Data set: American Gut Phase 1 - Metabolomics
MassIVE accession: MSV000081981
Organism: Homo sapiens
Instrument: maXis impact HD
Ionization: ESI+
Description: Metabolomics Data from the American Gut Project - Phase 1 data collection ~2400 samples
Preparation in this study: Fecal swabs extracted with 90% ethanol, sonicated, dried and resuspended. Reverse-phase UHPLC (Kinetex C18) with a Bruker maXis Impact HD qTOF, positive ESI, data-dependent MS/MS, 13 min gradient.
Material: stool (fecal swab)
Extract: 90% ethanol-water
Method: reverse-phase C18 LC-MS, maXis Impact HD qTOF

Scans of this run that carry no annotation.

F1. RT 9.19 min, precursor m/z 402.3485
402.3526 <100.0>  137.0586 <28.2>  177.0912 <24.7>  136.0529 <21.8>  178.0952 <13.3>  191.1059 <13.2>  138.0672 <11.7>  299.1619 <8.2>  163.0707 <7.4>  400.2320 <7.2>  209.0494 <6.4>  123.0425 <6.1>  171.0886 <5.3>  400.1742 <5.1>  77.0045 <5.0>  97.1015 <5.0>  83.0881 <4.7>  303.2037 <4.5>

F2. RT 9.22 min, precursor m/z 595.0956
117.0898 <100.0>  233.1737 <44.1>  81.0315 <41.0>  310.3102 <38.2>  215.1435 <32.6>  186.1248 <31.4>  175.1337 <29.4>  311.3148 <14.7>  291.2194 <14.5>  99.0803 <12.9>  108.0881 <11.8>  273.1914 <11.4>  255.1557 <10.8>  244.2583 <10.6>  137.1063 <10.4>  87.0446 <10.2>  115.0764 <10.0>  244.1676 <10.0>

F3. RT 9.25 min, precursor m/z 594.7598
117.0900 <100.0>  175.1333 <74.7>  186.1245 <44.7>  233.1789 <31.5>  244.1712 <30.3>  310.3087 <18.9>  81.0296 <16.3>  204.1541 <16.3>  87.0437 <14.3>  291.7234 <12.9>  215.1445 <12.6>  349.2627 <12.6>  176.1346 <11.8>  101.0967 <11.2>  591.4223 <10.1>  118.0947 <9.8>  157.1020 <9.6>  273.7037 <9.5>

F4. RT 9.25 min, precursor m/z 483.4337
144.0806 <100.0>  481.5149 <21.6>  464.3921 <16.5>  480.5496 <14.7>  481.5528 <14.4>  117.0927 <10.7>  143.0712 <10.3>  481.4656 <8.4>  148.0743 <8.2>  465.3821 <8.1>  480.5131 <7.4>  229.1070 <6.8>  480.4121 <6.8>  481.2798 <6.8>  111.0026 <5.8>  98.9876 <5.3>  117.0572 <5.3>  131.0685 <5.3>

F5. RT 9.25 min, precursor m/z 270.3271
163.1516 <100.0>  85.1010 <67.4>  113.1317 <65.3>  191.0065 <61.2>  189.1353 <59.2>  109.0976 <49.0>  171.0647 <46.9>  177.0931 <44.9>  175.1514 <42.9>  243.2460 <42.9>  156.0096 <38.8>  253.1474 <38.8>

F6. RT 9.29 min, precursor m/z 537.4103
537.4135 <100.0>  282.2806 <76.5>  299.2954 <10.0>  283.2755 <6.5>  284.2941 <6.3>  215.0343 <6.2>  250.1728 <5.9>  255.2334 <5.7>  288.0746 <5.7>  404.2547 <5.3>  236.7843 <4.9>  300.3096 <4.9>  406.2147 <4.9>  521.2892 <4.9>  149.1328 <4.8>  166.0837 <4.8>  223.0722 <4.6>  114.0270 <4.5>

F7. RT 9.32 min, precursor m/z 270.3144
270.3175 <100.0>  85.1044 <6.1>  166.9615 <4.0>  184.8582 <3.9>  81.0688 <3.6>  122.0955 <2.8>  213.1177 <2.7>  120.0875 <2.3>  97.1008 <1.9>

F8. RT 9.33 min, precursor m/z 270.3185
270.3156 <100.0>  142.0775 <2.1>  135.1159 <1.6>  185.1464 <1.6>  85.1003 <1.3>  252.0986 <1.2>

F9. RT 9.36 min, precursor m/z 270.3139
270.3173 <100.0>  85.1014 <6.9>  83.0852 <3.2>  251.1960 <2.8>  145.0656 <2.4>  81.0693 <2.2>  171.0814 <2.1>  173.9781 <1.8>

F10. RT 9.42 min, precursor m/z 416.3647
416.3641 <100.0>  151.0756 <76.6>  191.1082 <18.2>  152.0816 <17.7>  150.0696 <15.3>  119.0844 <8.7>  164.0838 <5.5>  414.3708 <5.4>  205.1217 <5.2>  149.0937 <5.0>  369.2293 <4.4>  138.0675 <3.9>  165.0916 <3.8>  219.1393 <3.7>  177.0852 <3.4>  116.0751 <2.7>  131.0894 <2.7>  175.0762 <2.6>

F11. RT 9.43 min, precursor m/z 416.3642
416.3662 <100.0>  151.0748 <84.7>  150.0688 <15.2>  191.1069 <13.1>  177.0921 <8.9>  152.0788 <6.3>  123.0790 <6.1>  205.1208 <5.9>  192.1126 <3.1>  373.3084 <2.6>  135.0795 <2.4>  219.1410 <2.4>  119.0836 <2.2>  178.0915 <2.2>  206.1252 <2.0>  414.3169 <1.9>  321.0338 <1.8>  289.2172 <1.7>

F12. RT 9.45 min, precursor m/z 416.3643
416.3647 <100.0>  151.0751 <63.1>  191.1059 <16.9>  152.0813 <16.7>  150.0681 <8.5>  177.0896 <5.5>  164.0844 <2.6>  205.1241 <2.5>  192.1098 <2.2>  122.0720 <2.0>  123.0802 <1.9>  119.0860 <1.9>  135.0790 <1.7>  138.0696 <1.4>

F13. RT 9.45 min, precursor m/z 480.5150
480.5169 <100.0>  228.2373 <8.3>  464.3925 <8.2>  256.2674 <7.1>  466.4072 <5.2>  87.0435 <4.9>  94.0916 <3.4>  154.9963 <2.8>  300.0663 <2.8>  478.8454 <2.8>  344.2785 <2.6>  470.7863 <2.6>  477.2775 <2.6>  118.9996 <2.5>  284.3024 <2.5>  242.2890 <2.3>  438.3398 <2.3>  477.9496 <2.3>

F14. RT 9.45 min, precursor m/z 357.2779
357.2758 <100.0>  355.2775 <47.6>  149.1301 <14.7>  159.1198 <14.7>  175.1477 <14.7>  195.1367 <14.2>  163.1647 <13.0>  124.1518 <11.9>  223.1660 <10.2>  237.1528 <9.4>  95.0829 <8.8>  211.1479 <8.5>  325.8526 <8.5>  230.1956 <7.9>  339.2646 <7.9>  229.1872 <7.4>  127.0763 <7.1>  185.1182 <7.1>

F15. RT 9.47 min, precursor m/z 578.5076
578.5135 <100.0>  575.3779 <59.3>  576.3786 <19.7>  576.4186 <18.3>  310.3067 <16.0>  408.3024 <14.0>  282.2734 <12.0>  257.1964 <11.3>  576.3389 <11.0>  336.2383 <10.3>  186.1223 <10.0>  576.5790 <10.0>  575.7338 <9.7>  245.1469 <9.0>  296.2623 <9.0>  151.0719 <8.7>  236.0870 <8.7>  312.1774 <8.7>

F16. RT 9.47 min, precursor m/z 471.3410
468.5482 <100.0>  468.3831 <74.0>  303.9893 <49.4>  469.4500 <48.1>  82.0675 <45.5>  185.0871 <45.5>  155.0416 <42.8>  171.0157 <39.0>  356.3011 <37.7>  136.0772 <36.4>  175.0141 <33.8>  387.2328 <33.8>  431.4370 <32.5>  468.5107 <32.5>  469.3222 <31.2>  165.0908 <29.9>  317.3055 <29.9>  149.1018 <28.6>

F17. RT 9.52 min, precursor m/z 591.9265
589.3644 <100.0>  310.3096 <53.0>  109.1024 <52.3>  352.2523 <51.5>  589.4338 <50.0>  590.3599 <43.2>  227.2066 <42.4>  327.3325 <40.2>  588.5424 <37.1>  283.2679 <30.3>  183.1807 <28.0>  386.3873 <27.3>  311.3104 <24.2>  410.3829 <24.2>  117.0931 <23.5>  301.2057 <22.7>  236.2430 <22.0>  405.2946 <22.0>

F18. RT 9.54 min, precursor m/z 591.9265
310.3136 <100.0>  589.4290 <64.0>  87.0459 <57.1>  283.2631 <52.2>  589.3694 <50.3>  256.2333 <33.5>  115.1132 <28.6>  227.1963 <27.3>  352.2436 <26.7>  590.3701 <24.8>  279.9620 <23.6>  588.9235 <23.0>  575.4144 <22.4>  588.3895 <21.7>  589.5446 <21.7>  164.9902 <21.1>  386.3719 <21.1>  588.5385 <21.1>

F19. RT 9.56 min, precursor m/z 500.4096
500.4110 <100.0>  498.3643 <26.6>  497.3957 <26.0>  457.3238 <23.7>  480.4057 <23.7>  402.7065 <23.2>  470.3923 <19.8>  483.3810 <19.8>  87.0425 <19.2>  173.0315 <17.5>  219.1291 <17.5>  429.2903 <17.5>  439.1144 <17.5>  135.1191 <16.9>  497.2739 <16.4>  163.1499 <15.8>  203.1337 <15.3>  365.2267 <15.3>

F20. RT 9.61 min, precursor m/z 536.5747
536.5720 <100.0>  282.2776 <71.7>  534.4911 <19.2>  281.2910 <14.9>  283.2624 <13.1>  126.0558 <11.7>  229.0440 <11.4>  284.2941 <10.5>  97.0993 <10.2>  256.2634 <9.0>  295.2580 <9.0>  157.0955 <8.7>  164.9216 <8.2>  184.1181 <8.2>  285.2826 <8.2>  480.5071 <8.2>  89.0614 <7.9>  345.2537 <7.9>

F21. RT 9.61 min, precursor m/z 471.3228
471.3279 <100.0>  468.5652 <13.6>  432.1889 <11.6>  469.3123 <11.1>  177.1149 <8.4>  305.1335 <8.0>  469.4238 <7.7>  283.2608 <7.3>  203.1812 <6.1>  468.5341 <6.1>  469.0436 <6.1>  410.2460 <5.9>  450.4830 <5.9>  427.4255 <5.5>  409.2243 <5.2>  171.1417 <4.5>  423.3271 <4.5>  95.0854 <4.3>

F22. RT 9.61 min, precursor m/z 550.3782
548.4494 <100.0>  548.5275 <72.8>  83.0889 <54.3>  227.1995 <50.6>  89.0612 <49.4>  547.3522 <49.4>  87.0468 <43.2>  193.1147 <43.2>  550.3776 <40.7>  255.2293 <35.8>  371.1049 <35.8>  487.3252 <35.8>  80.0582 <34.6>  253.2080 <34.6>  494.5632 <34.6>  135.0996 <33.3>  250.1721 <33.3>  284.2800 <33.3>

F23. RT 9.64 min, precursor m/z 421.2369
421.2354 <100.0>  321.1466 <23.8>  146.9812 <14.5>  113.1295 <12.4>  340.9366 <9.5>  419.2831 <9.3>  149.0221 <7.8>  144.1010 <6.7>  401.1726 <6.7>  419.2157 <6.2>  157.1198 <5.7>  221.1388 <5.7>  134.0965 <4.8>  419.1982 <4.5>  205.1039 <4.3>  216.1938 <4.3>  354.2644 <4.3>  364.3326 <4.0>

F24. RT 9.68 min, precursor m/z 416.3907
416.3885 <100.0>  119.0851 <10.4>  157.1036 <8.6>  135.1168 <7.9>  187.1390 <7.2>  414.4008 <6.6>  147.1165 <6.1>  297.1618 <5.7>  133.1040 <5.4>  148.1183 <4.9>  81.0689 <4.7>  191.1054 <4.7>  385.3802 <4.7>  413.9319 <4.7>  109.0989 <4.5>  112.1095 <4.5>  298.1595 <4.5>  398.3783 <4.2>

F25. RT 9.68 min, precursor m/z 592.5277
592.5272 <100.0>  310.3130 <12.9>  589.4287 <7.6>  590.4315 <7.5>  311.2915 <7.2>  590.3589 <7.2>  327.3423 <6.2>  589.3668 <6.1>  589.4897 <5.4>  87.0458 <5.3>  315.2713 <5.3>  575.4746 <4.8>  225.0418 <4.6>  229.1783 <4.5>  214.1346 <4.3>  329.1818 <4.3>  192.1864 <4.1>  334.2403 <4.1>

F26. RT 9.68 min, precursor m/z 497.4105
497.4122 <100.0>  494.5691 <74.9>  495.5703 <46.0>  353.2706 <6.2>  95.0865 <6.0>  466.3925 <5.5>  441.3821 <4.3>  495.2915 <4.2>  475.4280 <4.0>  495.3959 <4.0>  495.4467 <4.0>  495.2329 <3.9>  352.3718 <3.8>  494.2408 <3.8>  305.1719 <3.6>  195.1358 <3.5>  153.0026 <3.3>  175.1325 <3.3>

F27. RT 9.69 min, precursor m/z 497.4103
497.4108 <100.0>  494.5674 <51.6>  495.5746 <26.4>  465.3863 <6.8>  475.4014 <5.6>  87.0423 <4.3>  259.1820 <2.4>  203.1288 <2.2>  495.3539 <2.2>  273.1940 <2.0>  98.9831 <1.8>  369.2524 <1.8>  109.1021 <1.6>  267.1721 <1.6>  284.8332 <1.6>  163.0861 <1.5>  414.9194 <1.5>  175.1116 <1.5>

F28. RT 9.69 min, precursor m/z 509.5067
509.5068 <100.0>  282.2777 <85.1>  254.2496 <72.5>  299.3011 <23.0>  281.3001 <22.8>  255.2518 <19.8>  271.2746 <13.3>  149.1335 <10.3>  109.1005 <8.5>  265.2495 <7.9>  501.7848 <7.9>  284.2610 <7.3>  489.7021 <7.3>  291.0932 <7.1>  299.1627 <7.1>  311.1630 <6.9>  327.3500 <6.9>  253.2703 <6.5>

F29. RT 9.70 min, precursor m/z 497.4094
497.4125 <100.0>  494.5661 <40.3>  495.5656 <26.2>  465.3845 <8.9>  87.0447 <8.6>  145.0917 <4.1>  483.3878 <3.2>  495.3027 <3.2>  495.2443 <2.6>  475.4089 <2.6>  494.4827 <2.4>  85.1015 <2.3>  185.1251 <2.3>  191.1846 <2.3>  121.0983 <2.2>  221.1266 <2.2>  472.4348 <2.2>  265.1270 <2.1>

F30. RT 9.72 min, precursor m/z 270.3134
270.3156 <100.0>  85.0998 <12.9>  95.0611 <2.8>  230.1443 <2.3>  228.0670 <1.5>

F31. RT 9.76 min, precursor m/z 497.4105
497.4115 <100.0>  494.5659 <51.3>  495.5667 <24.6>  465.3825 <5.8>  457.3430 <3.2>  87.0438 <2.1>  411.2511 <1.9>  494.2289 <1.8>  350.2487 <1.7>  173.0235 <1.7>  466.3860 <1.7>  378.1185 <1.6>  243.2252 <1.6>  437.2212 <1.6>  439.2350 <1.6>  458.3486 <1.6>  495.3685 <1.6>  475.4117 <1.5>

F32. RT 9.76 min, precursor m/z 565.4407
565.4462 <100.0>  282.2802 <29.9>  310.3105 <28.7>  562.3349 <16.7>  284.2949 <13.1>  299.3048 <10.7>  326.2702 <10.1>  563.3394 <8.7>  563.3796 <7.4>  281.2991 <6.2>  311.3235 <5.6>  546.5222 <5.6>  327.3339 <4.9>  368.1725 <4.9>  145.1183 <4.5>  283.2880 <4.5>  311.2916 <4.2>  99.0452 <4.0>

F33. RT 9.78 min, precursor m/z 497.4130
497.4124 <100.0>  494.5629 <56.7>  495.5737 <37.8>  465.3778 <8.6>  495.2487 <7.5>  494.4111 <6.0>  487.9303 <4.7>  165.1621 <4.6>  196.1279 <4.5>  475.3925 <4.5>  123.0554 <3.8>  453.3219 <3.7>  466.3979 <3.7>  98.0608 <3.5>  199.1656 <3.5>  279.2062 <3.5>  203.1200 <3.2>  213.1223 <3.2>

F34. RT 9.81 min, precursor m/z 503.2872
503.2841 <100.0>  501.3756 <23.0>  457.2743 <17.6>  458.2758 <10.8>  501.3372 <9.4>  132.1025 <8.6>  86.0609 <7.0>  213.0721 <7.0>  109.1024 <6.6>  311.2928 <6.4>  129.0521 <5.6>  459.1892 <5.6>  501.2976 <5.6>  499.4175 <5.4>  198.0737 <4.8>  345.1751 <4.8>  499.0019 <4.4>  270.3133 <4.2>

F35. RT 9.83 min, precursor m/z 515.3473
283.2630 <100.0>  162.9099 <77.3>  421.8615 <75.0>  513.4180 <70.4>  84.0435 <68.2>  341.7495 <68.2>  473.3650 <65.9>  467.3476 <63.6>  513.3428 <63.6>  119.0862 <61.4>  252.2729 <59.1>  422.4691 <59.1>  512.4863 <59.1>  513.5567 <56.8>  89.0561 <52.3>  185.1240 <50.0>  223.1231 <50.0>  260.1161 <50.0>

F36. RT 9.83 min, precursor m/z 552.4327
550.6301 <100.0>  552.4353 <54.7>  460.3640 <27.1>  87.0428 <26.6>  203.1278 <17.7>  298.3447 <16.7>  533.5453 <16.2>  269.9582 <12.1>  534.5331 <11.9>  538.5369 <10.9>  219.1840 <9.9>  550.5377 <9.9>  217.2039 <9.7>  247.1485 <9.4>  205.0430 <9.2>  269.3181 <9.0>  439.3346 <8.7>  549.2869 <8.5>

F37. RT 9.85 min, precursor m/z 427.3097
425.1735 <100.0>  165.0894 <95.6>  311.2917 <88.4>  425.3092 <66.6>  229.1620 <46.4>  200.1987 <44.9>  425.3988 <40.6>  187.1095 <37.7>  126.0621 <34.8>  203.1810 <34.8>  121.1037 <31.9>  318.2557 <31.9>  229.1952 <30.4>  424.3955 <30.4>  370.3154 <29.0>  425.4951 <29.0>  240.1057 <26.1>

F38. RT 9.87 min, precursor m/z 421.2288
421.2332 <100.0>  165.9256 <9.8>  148.0087 <9.5>  359.1883 <7.7>  146.9833 <7.1>  376.2711 <7.1>  120.9649 <6.8>  221.0521 <6.8>  195.1241 <6.5>  223.1115 <6.5>  133.0892 <5.9>  321.1490 <5.9>  403.3986 <5.6>  419.2758 <5.6>  149.0233 <5.3>  405.3329 <4.7>

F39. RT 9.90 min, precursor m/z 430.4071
430.4007 <100.0>  428.3124 <44.0>  311.2947 <30.3>  398.3952 <24.6>  121.0629 <23.4>  167.0759 <22.9>  191.1093 <22.9>  427.3278 <19.4>  135.1194 <18.9>  147.1172 <18.9>  175.1483 <16.6>  119.0827 <14.9>  140.1053 <12.6>  151.0775 <12.6>  166.0937 <12.0>  375.2387 <10.9>  133.0843 <9.1>  397.3819 <9.1>

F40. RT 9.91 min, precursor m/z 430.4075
430.4046 <100.0>  311.2928 <15.3>  397.3789 <13.1>  428.3247 <12.3>  149.1285 <10.2>  428.2806 <9.1>  165.0957 <8.7>  81.0716 <8.3>  426.3087 <8.3>  205.1224 <7.8>  298.0088 <7.8>  119.0880 <7.4>  161.1263 <7.4>  413.3330 <7.4>  208.1724 <6.8>  327.2274 <6.8>  250.2526 <6.6>  149.0883 <5.9>

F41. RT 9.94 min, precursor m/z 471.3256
471.3289 <100.0>  430.4030 <17.7>  431.4136 <10.4>  468.3603 <9.0>  384.3677 <6.9>  386.7878 <6.3>  401.1315 <5.7>  456.4316 <5.1>  243.2074 <4.7>  151.9775 <4.5>  272.0368 <4.5>  150.1348 <4.1>  356.0806 <3.9>  137.0033 <3.7>  101.0971 <3.5>  124.1153 <3.5>  425.3565 <3.5>  469.2356 <3.5>

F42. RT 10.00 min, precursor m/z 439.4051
439.4078 <100.0>  437.2390 <59.6>  437.1812 <44.6>  85.1039 <16.4>  319.1898 <15.9>  145.0891 <15.0>  186.1946 <13.2>  319.3268 <12.7>  437.3238 <11.8>  95.0820 <11.4>  281.3131 <11.4>  299.1268 <10.9>  86.9632 <10.5>  286.2379 <10.5>  88.0473 <10.0>  194.1550 <10.0>  212.1031 <10.0>  407.1952 <10.0>

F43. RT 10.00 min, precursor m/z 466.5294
421.3596 <100.0>  407.2379 <66.6>  137.0875 <60.3>  185.1177 <52.4>  409.2270 <47.6>  287.0322 <44.4>  243.9405 <39.7>  446.3381 <39.7>  206.0041 <36.5>  242.2853 <36.5>  464.5104 <34.9>  267.1443 <33.3>  425.4489 <31.7>  335.8133 <30.2>  168.0399 <28.6>  450.3579 <28.6>  452.4456 <28.6>  451.3503 <25.4>

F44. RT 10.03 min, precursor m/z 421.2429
321.1410 <100.0>  221.0505 <82.4>  363.1924 <64.7>  203.0474 <62.8>  407.3357 <58.8>  181.0811 <54.9>  195.1271 <54.9>  146.9785 <53.0>  172.1663 <51.0>  255.0387 <45.1>  418.2586 <45.1>  419.3311 <43.2>  419.2667 <41.2>  236.0639 <39.2>  295.1557 <37.3>  379.2970 <33.3>

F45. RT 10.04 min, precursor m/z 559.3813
559.3856 <100.0>  87.0446 <16.5>  515.3188 <16.1>  264.2705 <9.4>  311.2866 <9.2>  457.2731 <8.6>  228.2024 <7.1>  208.1432 <6.9>  232.2045 <6.5>  89.0586 <6.3>  539.3577 <6.3>  557.4129 <6.3>  556.3693 <6.1>  312.2948 <5.7>  378.1497 <5.3>  539.4178 <5.3>  121.1041 <5.1>  557.3509 <5.1>

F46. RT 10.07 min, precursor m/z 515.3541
515.3539 <100.0>  513.3222 <6.3>  513.2697 <5.7>  89.0610 <3.9>  224.2087 <3.7>  87.0427 <3.6>  427.2628 <3.6>  221.2322 <3.5>  305.2981 <3.4>  315.1938 <3.2>  513.5452 <3.2>  399.2327 <3.1>  153.0944 <2.9>  239.1185 <2.9>  513.4159 <2.8>  123.0387 <2.5>  171.0118 <2.5>  322.2809 <2.5>

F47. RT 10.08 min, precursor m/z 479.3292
479.3250 <100.0>  464.3820 <21.3>  311.1413 <17.0>  435.3621 <11.1>  215.1268 <10.8>  219.0225 <10.5>  98.9892 <9.7>  311.2858 <9.4>  240.9122 <6.8>  306.8095 <6.5>  133.0886 <6.2>  175.0977 <6.2>  357.2455 <6.2>  463.4042 <5.7>  477.2870 <5.7>  477.4282 <5.7>  407.3156 <5.4>  466.3829 <5.1>

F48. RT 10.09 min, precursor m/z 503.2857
503.2812 <100.0>  501.3600 <10.7>  501.3167 <8.1>  121.1001 <6.0>  457.2667 <5.9>  456.4047 <5.3>  311.2898 <4.8>  458.2798 <4.3>  133.9725 <4.2>  500.4367 <4.2>  87.0439 <3.4>  437.1919 <3.4>  411.3011 <3.1>  455.9934 <3.1>  500.5058 <3.1>  245.2404 <2.9>  487.4776 <2.8>  341.0866 <2.6>

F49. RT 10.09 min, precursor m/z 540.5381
540.5341 <100.0>  522.5270 <96.5>  284.2968 <27.6>  523.5350 <16.0>  282.2837 <14.3>  256.2631 <14.0>  538.3318 <13.0>  524.5220 <12.1>  537.2826 <12.1>  537.5481 <10.2>  302.2990 <9.8>  538.4269 <8.8>  217.1843 <8.0>  538.5279 <7.8>  265.1804 <6.3>  285.2995 <6.3>  391.3291 <6.3>  180.0486 <5.8>

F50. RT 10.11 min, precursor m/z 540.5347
540.5313 <100.0>  522.5164 <40.9>  282.2830 <31.5>  537.2496 <19.0>  523.5155 <17.0>  266.2861 <16.6>  284.2948 <14.2>  254.2899 <12.7>  311.2977 <10.8>  496.9905 <9.7>  537.5453 <9.5>  283.2725 <9.3>  267.2968 <9.1>  281.2919 <8.8>  197.9590 <8.4>  288.3000 <8.4>  538.9396 <8.2>  86.1024 <8.0>

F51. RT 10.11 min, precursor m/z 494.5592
492.5496 <100.0>  322.9900 <52.8>  485.5673 <52.8>  123.0800 <50.0>  492.3380 <50.0>  286.9968 <47.2>  212.2024 <44.4>  247.1693 <43.1>  491.5424 <41.7>  162.9777 <40.3>  465.0883 <40.3>  242.2784 <37.5>  450.1543 <37.5>  244.1756 <34.7>  256.2614 <31.9>  489.7110 <31.9>  209.1249 <30.6>  175.1431 <29.2>

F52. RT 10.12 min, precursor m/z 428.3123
311.2900 <100.0>  359.2253 <77.5>  317.1457 <75.5>  137.0937 <67.4>  218.9989 <67.4>  390.8782 <67.4>  101.0626 <59.2>  165.0868 <59.2>  341.1925 <57.1>  358.9395 <55.1>  386.2400 <51.0>  388.9790 <51.0>  284.3374 <49.0>  426.4095 <46.9>  163.1128 <44.9>  187.1488 <44.9>  312.2990 <44.9>  412.9735 <44.9>

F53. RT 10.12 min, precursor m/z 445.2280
443.3266 <100.0>  399.2357 <83.8>  400.2387 <31.8>  399.9497 <22.7>  90.9802 <20.1>  341.1785 <18.8>  177.1094 <18.2>  427.3494 <16.9>  441.6727 <15.6>  443.3777 <15.6>  385.1901 <14.9>  239.0731 <13.6>  342.1995 <13.6>  356.1985 <13.6>  428.4263 <13.6>  262.2613 <13.0>  311.2591 <12.3>  417.3666 <12.3>

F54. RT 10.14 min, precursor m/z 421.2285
421.2327 <100.0>  195.1216 <13.9>  146.9819 <9.1>  419.2159 <7.7>  223.1201 <6.1>  419.2448 <5.9>  327.2418 <5.6>  191.1575 <5.2>  269.2065 <4.7>  89.0591 <4.5>  82.9429 <4.4>  89.0435 <4.4>  336.1482 <4.2>  221.0565 <4.0>  321.1478 <3.7>  337.9897 <3.7>  419.1695 <3.3>  418.9807 <3.1>

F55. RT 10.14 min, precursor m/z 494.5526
492.5576 <100.0>  437.2239 <80.4>  492.4336 <75.0>  492.5048 <64.3>  117.0912 <58.9>  98.9839 <57.2>  375.2222 <57.2>  240.1915 <55.4>  243.2868 <55.4>  479.3836 <50.0>  172.0935 <46.4>  276.1513 <46.4>  437.1827 <46.4>  492.3589 <46.4>  435.3545 <44.6>  257.2719 <42.9>  286.9868 <42.9>  284.1466 <41.1>

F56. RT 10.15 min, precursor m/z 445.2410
445.2407 <100.0>  443.3360 <22.6>  443.2934 <21.1>  119.0847 <7.5>  443.2179 <6.7>  443.4442 <4.7>  117.0875 <4.5>  442.2686 <4.5>  399.2303 <4.0>  429.1015 <4.0>  299.1640 <3.8>  385.9100 <3.8>  320.7204 <3.7>  149.1274 <3.3>  342.2086 <3.0>  187.0372 <2.9>  443.0996 <2.9>  291.2180 <2.8>

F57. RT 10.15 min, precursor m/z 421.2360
421.2339 <100.0>  321.1471 <35.7>  173.1376 <11.4>  419.0782 <9.2>  234.7543 <8.5>  221.0534 <8.3>  419.2673 <7.8>  148.9788 <6.8>  419.3923 <6.6>  205.1046 <6.1>  223.1164 <5.8>  185.1227 <5.3>  255.1202 <5.3>  146.9793 <5.1>  361.2325 <5.1>  307.2209 <4.9>  392.3344 <4.9>  407.3404 <4.1>

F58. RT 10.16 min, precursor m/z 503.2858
503.2817 <100.0>  501.3809 <13.0>  501.3373 <11.8>  457.2650 <11.1>  501.2716 <6.9>  500.4158 <5.5>  500.4510 <5.5>  501.4681 <5.0>  212.1037 <4.3>  337.1997 <3.9>  431.3965 <3.8>  194.9736 <3.6>  381.2950 <3.6>  486.3028 <3.6>  399.1921 <3.5>  500.3672 <3.5>  90.9780 <3.4>  438.9767 <3.2>

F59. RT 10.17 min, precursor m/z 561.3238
559.3853 <100.0>  561.3253 <89.5>  559.5131 <27.5>  515.3248 <22.1>  559.0340 <10.2>  282.2824 <7.6>  516.3378 <6.3>  310.3161 <6.1>  558.3837 <6.1>  457.2873 <5.3>  264.2470 <5.1>  131.0006 <4.9>  543.3290 <4.9>  473.3009 <4.1>  549.8360 <4.1>  558.4961 <4.0>  155.0809 <3.6>  374.9711 <3.6>

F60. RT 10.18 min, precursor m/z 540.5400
540.5334 <100.0>  522.5228 <65.4>  538.2437 <21.2>  266.2822 <17.3>  537.3024 <16.8>  538.8528 <15.1>  282.2803 <14.2>  117.0944 <11.5>  479.3516 <10.1>  175.1341 <9.9>  538.5208 <9.9>  523.5258 <8.7>  240.2705 <8.4>  310.3188 <8.4>  447.2682 <7.7>  537.5259 <7.7>  283.2722 <7.5>  537.2481 <7.2>

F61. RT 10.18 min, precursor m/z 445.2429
445.2400 <100.0>  399.2383 <15.1>  443.2925 <10.6>  443.3305 <8.1>  443.2390 <4.8>  443.6614 <4.7>  442.9753 <4.5>  130.0605 <4.3>  371.3597 <4.3>  341.1951 <3.9>  401.2421 <3.1>

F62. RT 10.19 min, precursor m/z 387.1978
387.1981 <100.0>  385.2576 <27.9>  385.2937 <11.5>  385.2053 <5.6>  283.1512 <5.5>  341.1920 <5.5>  204.1870 <5.3>  345.9996 <4.6>  153.1649 <4.1>  297.1167 <3.9>  384.2946 <3.9>  135.1153 <3.8>  272.0648 <3.8>  320.9475 <3.4>  327.2426 <3.4>  385.1636 <3.4>  299.1353 <2.9>

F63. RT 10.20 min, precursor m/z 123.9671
123.9646 <100.0>  82.9432 <14.0>

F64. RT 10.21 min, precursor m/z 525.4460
522.6017 <100.0>  525.4417 <93.7>  523.6035 <58.4>  270.3147 <15.9>  182.1101 <13.0>  523.3709 <11.7>  493.4186 <11.4>  399.2193 <10.8>  234.1898 <10.2>  421.9664 <10.2>  177.1240 <8.9>  522.7756 <8.9>  159.0976 <8.6>  190.9030 <8.3>  478.0709 <8.3>  505.4630 <8.3>  206.1606 <7.9>  241.1627 <7.6>

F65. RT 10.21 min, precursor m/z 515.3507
515.3531 <100.0>  513.3857 <32.1>  513.5145 <10.7>  512.4233 <9.6>  470.3170 <9.4>  144.1060 <9.1>  133.0247 <7.6>  411.2630 <7.1>  327.1937 <6.5>  470.3599 <6.2>  162.0777 <5.6>  354.2402 <5.6>  513.3406 <5.6>  229.2124 <5.3>  233.1346 <5.3>  453.1806 <5.3>  471.3125 <5.3>  512.4658 <5.3>

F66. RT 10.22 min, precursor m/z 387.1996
387.1997 <100.0>  385.2931 <18.6>  385.2619 <14.0>  341.1909 <13.5>  149.1321 <5.4>  283.1437 <3.6>  339.3351 <3.6>  346.9795 <3.6>  385.1879 <2.8>  262.0427 <2.7>  335.2596 <2.5>  327.0393 <2.3>

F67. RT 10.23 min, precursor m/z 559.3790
559.3818 <100.0>  556.3710 <16.8>  557.3668 <10.0>  515.3100 <9.9>  87.0423 <9.4>  556.4200 <9.4>  457.2789 <7.8>  516.3184 <7.8>  557.4290 <6.3>  126.0725 <6.1>  155.0491 <5.2>  517.3189 <4.7>  227.0363 <4.5>  261.1656 <4.4>  395.0815 <4.4>  272.2585 <3.9>  154.0685 <3.8>  447.2281 <3.8>

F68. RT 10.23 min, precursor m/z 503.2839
503.2827 <100.0>  501.3338 <10.1>  457.2697 <7.8>  501.3961 <7.8>  500.4449 <5.8>  500.3275 <5.6>  500.3700 <5.6>  301.2115 <5.3>  206.9978 <5.1>  87.0440 <4.8>  501.1866 <4.8>  183.0119 <4.4>  161.0796 <4.1>  247.0517 <4.1>  210.9902 <3.6>  415.2278 <3.6>  487.3730 <3.6>  202.1631 <3.4>

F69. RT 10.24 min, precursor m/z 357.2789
357.2764 <100.0>  355.2825 <13.8>  355.2423 <12.1>  261.1839 <10.6>  201.1669 <10.4>  131.0841 <8.7>  221.1500 <8.1>  311.3112 <7.9>  121.1036 <7.6>  195.1328 <7.6>  99.0451 <7.2>  275.1946 <6.4>  187.1519 <6.0>  147.1179 <5.7>  193.1187 <5.7>  316.7269 <5.5>  268.3025 <5.3>  135.1095 <4.7>

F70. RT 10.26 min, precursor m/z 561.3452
559.3787 <100.0>  559.5219 <9.9>  515.3196 <8.4>  559.4711 <7.2>  558.3860 <6.9>  415.2197 <5.6>  399.2279 <5.5>  281.2326 <4.8>  286.2887 <4.8>  87.0425 <4.6>  443.3331 <4.5>  400.2274 <4.3>  558.8228 <4.3>  263.2333 <4.2>  513.3862 <4.2>  155.0859 <4.0>  559.0737 <3.9>  239.1677 <3.7>

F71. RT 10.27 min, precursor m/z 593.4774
593.4718 <100.0>  590.4158 <22.7>  591.3815 <17.2>  591.3143 <11.1>  235.1607 <9.7>  545.3074 <9.7>  458.1401 <8.5>  102.0998 <8.0>  117.0894 <8.0>  177.1199 <7.7>  163.9050 <6.3>  114.0664 <6.0>  125.0987 <5.8>  163.1171 <5.8>  555.4336 <5.8>  433.2943 <5.6>  310.3086 <5.3>  355.1409 <4.6>

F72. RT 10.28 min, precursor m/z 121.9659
121.9667 <100.0>  122.0997 <17.9>

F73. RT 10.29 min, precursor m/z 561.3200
561.3256 <100.0>  559.3829 <80.1>  515.3228 <15.5>  516.3246 <10.7>  83.0856 <8.5>  99.0834 <7.0>  559.5093 <6.9>  84.0427 <5.9>  147.1077 <5.8>  165.1052 <5.4>  282.2898 <5.4>  297.2171 <5.0>  209.0848 <4.6>  523.0000 <4.5>  559.5439 <4.5>  558.3577 <4.2>  458.2660 <4.0>  399.2491 <3.8>

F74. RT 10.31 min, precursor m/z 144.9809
121.9654 <100.0>  144.9811 <24.1>  131.9627 <10.6>
